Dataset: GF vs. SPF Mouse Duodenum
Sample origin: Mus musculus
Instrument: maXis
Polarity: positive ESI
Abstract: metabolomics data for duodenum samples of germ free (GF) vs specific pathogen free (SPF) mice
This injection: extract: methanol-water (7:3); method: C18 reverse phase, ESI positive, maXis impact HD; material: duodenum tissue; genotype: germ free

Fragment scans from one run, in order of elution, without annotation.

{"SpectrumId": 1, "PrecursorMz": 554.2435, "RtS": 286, "x": [84.0894,102.0583,148.0081,186.1362,398.9956,413.2567,484.2461,489.2209,501.2086,502.2607,503.2615,536.2366,537.2404,554.2466], "abundance": [10,11,12,11,10,11,24,11,16,18,10,19,16,100]}

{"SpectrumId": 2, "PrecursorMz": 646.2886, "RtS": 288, "x": [132.1037,171.0742,237.0908,262.8820,365.2056,367.2484,462.2650,554.2428,555.2469,556.2458,557.2456,563.2564,572.2579,614.2214], "abundance": [9,9,11,11,12,10,12,100,33,27,11,10,10,10]}

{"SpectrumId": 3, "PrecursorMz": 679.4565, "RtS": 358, "x": [98.9932,118.0967,120.0901,185.1745,257.1130,290.1404,318.8424,362.8697,399.1182,494.2632,508.5062,583.0681,603.0165,679.4610], "abundance": [15,12,13,12,13,12,15,12,12,13,12,13,14,100]}

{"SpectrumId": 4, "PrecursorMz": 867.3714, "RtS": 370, "x": [120.0882,200.9082,318.1088,339.1470,437.1893,453.1649,454.1694,454.3196,455.1575,541.1968,578.3605,598.9584,831.2469,852.5353], "abundance": [10,8,11,10,9,100,39,9,11,9,8,12,13,8]}

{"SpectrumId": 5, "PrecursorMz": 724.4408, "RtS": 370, "x": [187.0732,229.0921,311.2224,350.1511,380.0677,391.7353,404.2904,437.1103,437.1925,438.1948,438.2701,453.1594,484.9878,496.8042], "abundance": [11,10,8,8,8,11,9,8,100,27,8,8,9,8]}

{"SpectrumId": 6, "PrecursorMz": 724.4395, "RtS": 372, "x": [120.0817,159.0186,276.0683,282.0854,334.2778,396.9818,409.0088,437.1918,438.1936,439.2081,456.1606,494.9366,551.1154,670.9802], "abundance": [8,9,9,8,10,9,9,100,17,13,10,9,12,10]}

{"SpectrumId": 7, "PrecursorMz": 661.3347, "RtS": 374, "x": [101.9498,108.0595,135.0859,136.0885,173.0996,174.1404,208.8599,209.1178,283.9072,325.1916,437.1902,462.0971,493.2596,572.3518], "abundance": [12,11,54,18,15,11,11,100,12,12,11,11,28,10]}

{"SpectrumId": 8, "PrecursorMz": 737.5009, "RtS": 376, "x": [124.0718,234.0344,299.1485,338.2321,339.1430,359.2178,438.1948,506.2368,546.2394,557.5497,630.2137,666.0399,673.8296,737.5009], "abundance": [11,10,10,10,11,11,13,9,10,9,9,10,9,100]}

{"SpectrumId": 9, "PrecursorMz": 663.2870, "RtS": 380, "x": [87.0545,109.1087,181.0912,183.0438,214.0016,215.1372,245.2247,263.2338,319.2579,337.2717,338.2755,501.0257,505.2347,564.3006], "abundance": [16,17,17,16,16,18,21,25,17,100,28,16,18,20]}

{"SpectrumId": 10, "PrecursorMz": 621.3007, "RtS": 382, "x": [85.0742,85.1054,107.0926,125.1034,133.1088,157.1040,185.1333,203.1816,227.1883,245.2217,257.2312,269.2221,361.2725,362.2757], "abundance": [16,15,17,17,18,25,23,31,20,18,15,16,100,27]}

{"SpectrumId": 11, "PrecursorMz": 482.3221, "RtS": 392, "x": [88.0570,93.0805,104.1142,135.1184,184.0751,185.0782,189.1668,207.2172,218.9620,264.2412,296.8836,299.2698,338.2739,339.2773], "abundance": [12,12,26,11,100,18,11,13,13,12,12,13,15,16]}

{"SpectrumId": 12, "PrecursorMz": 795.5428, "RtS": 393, "x": [104.1146,116.0898,120.9739,175.1332,184.0739,231.1844,478.2817,500.2749,531.2380,537.3842,544.3387,578.2733,614.2320,795.5391], "abundance": [14,13,13,11,14,12,19,25,11,18,14,11,11,100]}

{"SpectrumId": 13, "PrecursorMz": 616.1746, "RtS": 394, "x": [167.0274,179.0934,188.0857,261.0423,269.9751,275.1536,335.2191,343.2185,346.0082,417.4532,473.1988,557.1572,613.4100,616.1768], "abundance": [28,15,16,18,16,17,21,16,15,14,17,44,14,100]}

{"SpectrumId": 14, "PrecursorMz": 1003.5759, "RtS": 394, "x": [104.1131,385.2719,478.2889,479.2928,484.2759,502.2879,503.2969,508.2846,520.3373,521.3376,522.3418,524.2682,526.2924,527.2911], "abundance": [23,23,49,17,18,63,21,28,42,38,18,41,100,23]}

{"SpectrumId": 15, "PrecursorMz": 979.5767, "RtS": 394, "x": [230.2245,300.1325,337.2685,338.3673,363.2753,461.3156,478.2939,479.2997,500.2735,502.2902,503.2957,504.2993,524.2848,542.3250], "abundance": [12,13,15,13,13,13,45,20,39,100,23,13,13,22]}

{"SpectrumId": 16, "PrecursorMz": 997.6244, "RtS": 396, "x": [104.1104,184.0727,483.2421,502.3068,520.3391,521.3417,521.4183,522.3364,523.7703,524.2716,542.3156,544.3184,590.3213,882.4277], "abundance": [11,13,8,8,100,55,8,9,8,8,14,8,17,8]}

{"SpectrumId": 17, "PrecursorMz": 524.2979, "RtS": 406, "x": [93.0805,97.1040,97.1334,125.0035,135.1223,137.1409,184.0800,186.0794,337.2730,338.2792,339.2880,340.2930,341.3020,352.2801], "abundance": [14,18,16,16,22,17,51,16,24,22,100,21,16,15]}

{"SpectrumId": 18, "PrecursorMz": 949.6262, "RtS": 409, "x": [104.1127,184.0763,228.1332,260.1151,377.3017,478.3359,496.3391,497.3383,498.3381,499.3593,507.8169,518.3154,519.3204,552.2585], "abundance": [16,14,8,11,10,15,100,32,13,8,10,36,11,8]}

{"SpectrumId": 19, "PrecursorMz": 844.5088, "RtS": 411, "x": [104.1102,117.1008,231.1450,306.1644,310.3384,327.2056,357.1254,459.2485,518.1800,518.3203,519.3249,544.3306,599.2390,678.2681], "abundance": [31,14,13,13,14,13,12,34,15,100,22,15,12,13]}

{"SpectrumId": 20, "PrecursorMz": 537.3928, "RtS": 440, "x": [112.9275,135.0054,184.0779,214.0747,263.2020,283.1076,323.1845,364.7169,368.3131,369.1491,369.2522,417.2872,486.1617,537.3931], "abundance": [13,12,17,14,12,12,12,12,12,15,12,15,15,100]}

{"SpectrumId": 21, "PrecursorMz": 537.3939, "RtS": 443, "x": [118.0817,138.0057,165.1702,166.0989,184.0728,296.9899,325.1779,334.2373,339.2932,354.1909,365.3127,463.2691,526.2852,537.3923], "abundance": [16,13,13,14,12,12,13,14,15,13,15,17,12,100]}

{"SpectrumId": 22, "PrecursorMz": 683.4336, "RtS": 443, "x": [86.0690,112.0694,131.0758,133.1112,184.0701,331.0795,341.0053,415.1984,483.2468,545.2411,558.9025,585.2358,596.4116,683.4329], "abundance": [10,14,12,10,11,10,9,13,11,10,13,11,10,100]}

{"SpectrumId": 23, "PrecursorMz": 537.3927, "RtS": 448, "x": [104.1136,144.0077,147.1205,164.9353,184.0738,185.0802,281.0743,298.1147,322.2524,338.0788,375.2966,475.3265,535.1050,537.3940], "abundance": [22,12,11,13,11,10,12,10,11,10,10,10,10,100]}

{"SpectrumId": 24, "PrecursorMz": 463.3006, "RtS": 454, "x": [97.1080,119.0919,127.0251,128.0645,135.1209,147.0458,147.1206,183.0496,186.1039,188.0968,257.1519,402.9926,419.6743,463.3046], "abundance": [15,11,13,11,11,13,14,11,13,14,11,11,18,100]}

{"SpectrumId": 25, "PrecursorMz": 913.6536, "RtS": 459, "x": [241.0995,241.8749,309.8912,399.2525,400.2666,499.1418,535.7582,537.3943,538.3987,539.3997,540.4077,546.3605,611.2267,639.1180], "abundance": [8,6,7,16,7,7,9,100,48,38,9,11,7,7]}

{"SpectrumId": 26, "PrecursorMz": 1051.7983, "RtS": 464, "x": [116.0815,177.1091,346.4149,387.2428,480.7238,481.2513,535.8495,537.3920,538.3939,538.4995,539.3946,540.3823,639.0920,804.5103], "abundance": [5,5,5,5,5,5,5,100,44,6,13,8,5,5]}

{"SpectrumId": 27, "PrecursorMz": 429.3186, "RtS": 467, "x": [97.1061,101.0749,109.1014,149.0144,165.0953,169.0142,202.0142,216.1272,258.1570,329.2088,331.1919,347.1263,413.2729,429.3184], "abundance": [11,11,12,9,54,10,10,14,10,12,10,11,9,100]}

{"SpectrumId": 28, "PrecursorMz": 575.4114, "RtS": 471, "x": [96.9278,184.0739,208.9463,230.1462,249.9039,279.1547,288.8658,291.2390,297.2351,299.2552,351.2379,362.1588,363.2869,575.4115], "abundance": [11,24,12,11,11,13,11,13,11,13,12,11,11,100]}

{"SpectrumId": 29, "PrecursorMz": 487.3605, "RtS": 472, "x": [194.1061,208.9722,216.8729,315.1269,323.9210,325.6943,327.9907,371.1376,373.1854,400.0527,406.7401,420.2932,427.2292,487.3603], "abundance": [10,10,12,13,9,10,11,10,10,9,10,13,9,100]}

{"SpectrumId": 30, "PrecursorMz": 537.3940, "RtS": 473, "x": [102.0985,104.1142,109.1035,166.0656,184.0748,185.0937,293.2065,319.2371,369.3213,385.2040,420.3259,425.2593,520.3873,537.3954], "abundance": [6,6,4,5,22,4,4,5,4,4,5,4,4,100]}
